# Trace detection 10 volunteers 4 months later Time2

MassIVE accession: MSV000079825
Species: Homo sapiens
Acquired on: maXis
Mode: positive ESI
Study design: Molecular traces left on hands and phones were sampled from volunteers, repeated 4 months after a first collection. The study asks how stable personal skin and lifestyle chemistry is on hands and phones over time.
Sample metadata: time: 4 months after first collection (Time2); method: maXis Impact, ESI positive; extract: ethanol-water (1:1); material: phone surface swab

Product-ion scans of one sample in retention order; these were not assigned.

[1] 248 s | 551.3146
551.3141 999
549.3101 772
536.9943 273
493.2692 241
405.2307 234
394.2329 227
371.1889 230
334.1891 223
323.1783 319
283.1570 223
247.1588 227
217.1205 283
207.0694 230
95.0121 251

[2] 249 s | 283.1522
283.1501 999
263.2117 273
261.1300 277
253.0885 347
250.1053 281
249.0992 245
241.2558 339
167.0958 261
165.1003 241
163.1498 322
127.1142 302
119.0561 224
101.0586 245
93.0724 253

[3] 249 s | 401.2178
401.2212 999
399.2216 579
365.1377 352
357.1613 379
347.2191 458
263.0794 825
213.1079 389
201.0915 352
201.0605 415
193.0982 415
173.0757 342
171.1018 526
169.0852 715
143.1048 363

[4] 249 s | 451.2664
451.2652 999
449.2469 537
432.7780 130
393.2236 141
284.1343 115
267.1155 148
265.1052 116
251.1324 176
228.2307 118
209.0742 302
193.0788 128
144.0745 182
107.0472 128
105.0714 133

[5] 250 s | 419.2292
402.2195 374
401.2180 999
329.1579 232
245.1371 544
231.1220 284
227.1277 601
213.1143 793
202.1148 213
201.1101 564
171.1035 287
147.0645 215
139.0724 189
129.0540 421
125.0972 326

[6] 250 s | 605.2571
603.3444 45
411.1449 46
369.1835 30
369.1397 37
368.1376 215
367.1369 999
365.2287 41
365.1270 36
262.1135 43
261.1097 118
188.1050 28
177.0603 33
133.0873 34
119.0886 29

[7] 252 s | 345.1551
345.1546 999
326.2604 195
277.1560 225
218.1046 183
217.1080 402
201.1563 204
197.0730 207
173.0777 396
155.0703 730
145.1250 198
145.0723 183
128.0763 195
125.0970 183
123.1117 189

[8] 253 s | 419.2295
417.2305 259
402.2237 287
401.2179 999
383.2115 208
245.1361 298
231.1203 257
229.1380 199
228.1350 161
227.1294 452
213.1160 373
201.1227 180
171.1009 172
157.0848 380
125.0988 174

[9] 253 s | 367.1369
367.1360 999
365.2285 199
365.1929 427
365.1420 222
274.1492 125
270.1470 137
269.1470 127
253.9819 125
253.1073 182
196.1410 125
177.1683 120
145.1011 129
141.0920 129
123.0918 165

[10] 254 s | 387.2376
387.2352 999
385.2141 288
369.2359 269
277.2190 232
273.1154 258
255.1409 247
252.1014 225
245.1413 369
236.1952 273
227.1284 284
176.0812 254
171.1096 490
165.1354 221
135.0750 332

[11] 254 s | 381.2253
381.2245 999
379.2390 379
379.2049 497
363.1739 296
361.1855 250
318.1422 170
274.1327 176
265.1815 184
265.1416 370
243.0642 200
211.1425 211
169.0956 170
145.0986 181
95.0876 176

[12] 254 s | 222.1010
222.1019 999
217.1447 503
212.0689 561
211.0384 371
207.0560 438
203.1398 446
199.0617 363
163.0811 347
158.0551 438
149.0253 446
148.0163 528
137.0599 446
136.9178 487
129.0692 462

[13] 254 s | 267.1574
267.1558 999
260.1274 191
250.1366 220
249.1521 194
248.1356 165
225.1113 286
222.0759 239
221.1071 207
205.1046 274
191.1064 216
155.0446 226
153.0856 188
136.1225 226
111.1190 162

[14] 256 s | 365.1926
365.1944 999
363.2255 316
363.1869 620
333.1389 275
329.6681 279
271.1751 304
267.1574 258
259.0852 329
237.1495 258
233.1242 262
223.0914 400
167.0662 383
141.0660 246
123.0830 254

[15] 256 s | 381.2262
381.2267 999
379.2004 371
379.1656 368
362.1923 214
302.1888 176
266.1612 195
265.1407 509
254.1532 195
245.1320 210
207.1448 204
207.0703 210
139.0732 204
121.0411 192
99.0463 229

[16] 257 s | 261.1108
261.1105 999
237.1189 167
233.0848 139
232.1165 159
230.1257 170
227.0625 131
215.9616 144
201.0942 128
197.0926 141
195.1139 193
171.1175 162
162.0331 126
151.0900 180
138.1010 205

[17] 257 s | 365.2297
365.2299 999
363.1944 192
319.1483 176
307.1563 174
261.1106 174
251.1228 163
228.0652 166
225.1263 174
218.1313 171
191.1039 171
168.0670 163
167.0700 184
123.0439 171
121.1017 176

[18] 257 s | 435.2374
435.2356 741
433.2517 999
398.2717 248
368.1480 205
331.1224 205
299.1416 208
297.1313 205
282.0881 215
253.1675 258
212.0603 225
183.0737 215
155.0991 228
149.0569 215
143.1133 212

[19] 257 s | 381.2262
381.2262 999
379.2080 501
364.1950 255
363.2574 243
307.1515 243
280.2327 247
265.1409 593
219.1289 255
207.0646 259
193.0787 259
190.1036 275
168.1238 239
126.0952 247
110.0746 243

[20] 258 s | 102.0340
100.0291 52
97.1107 65
97.0264 421
91.0368 300
90.9342 52
89.0200 339
88.0235 999
81.9464 52
81.8689 52
79.0555 74
79.0167 851

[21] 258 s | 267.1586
267.1588 999
265.1003 292
249.1899 234
249.1434 243
246.1174 252
243.1571 234
234.1127 310
223.1358 234
210.1152 305
171.0314 252
141.0517 265
139.1108 270
137.0947 292
98.9848 287

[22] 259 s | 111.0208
109.0251 999
102.0335 770
101.1128 120
101.0968 180
101.0128 686
100.0318 710
97.0309 891
95.0856 530
91.0462 193
88.0332 626
88.0199 650
88.0033 156
87.0017 265

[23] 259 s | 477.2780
477.2818 999
475.2661 649
475.2305 796
459.2710 554
457.2813 401
457.2416 668
456.2350 547
346.2588 426
291.1205 401
278.0843 407
227.1291 541
219.9809 407
197.1232 439
160.0856 407

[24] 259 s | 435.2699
435.2703 999
433.2545 663
433.2188 320
417.2221 221
377.1545 193
333.1386 157
292.1345 200
208.0737 216
193.0479 157
191.0746 190
181.0863 167
171.1270 157
149.1370 169
91.0671 172

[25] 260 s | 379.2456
379.2468 999
377.1923 513
359.2286 390
333.1241 397
327.1935 452
265.1418 404
253.1071 534
241.1534 404
225.0843 417
216.1164 424
183.0978 424
178.1178 445
165.0821 404
115.0745 685

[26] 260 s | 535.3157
535.3198 999
533.3090 443
524.6634 168
519.3351 235
517.3185 199
397.0744 172
379.2157 295
335.1285 196
291.1594 172
267.0872 172
254.1308 165
133.1005 187
125.1003 180
124.0798 216

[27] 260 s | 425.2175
425.2150 999
423.2442 362
404.2329 238
394.1254 220
389.2663 402
351.2204 260
319.1367 220
301.1066 220
215.1111 216
214.1169 256
209.1286 238
180.0673 285
171.0783 216
133.0976 223

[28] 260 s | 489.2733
487.3281 329
487.2219 470
472.2594 406
471.2589 999
453.2473 367
311.1732 303
283.1573 427
265.1408 303
245.1362 333
227.1297 692
196.0990 363
181.0809 329
167.1110 312
123.0475 303

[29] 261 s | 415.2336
415.2311 999
413.6793 95
291.1583 86
289.1345 98
227.1264 234
189.1159 126
175.0977 84
171.0990 81
153.0882 88
147.1243 97
137.0961 169
129.0580 88
125.0957 109
97.1018 189

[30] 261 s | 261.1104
249.1306 999
245.2070 539
245.1073 487
243.0831 578
242.0261 802
241.1043 842
231.0899 881
215.0648 644
214.1697 578
213.9746 657
171.1098 762
153.0193 526
105.0735 736
95.0838 605
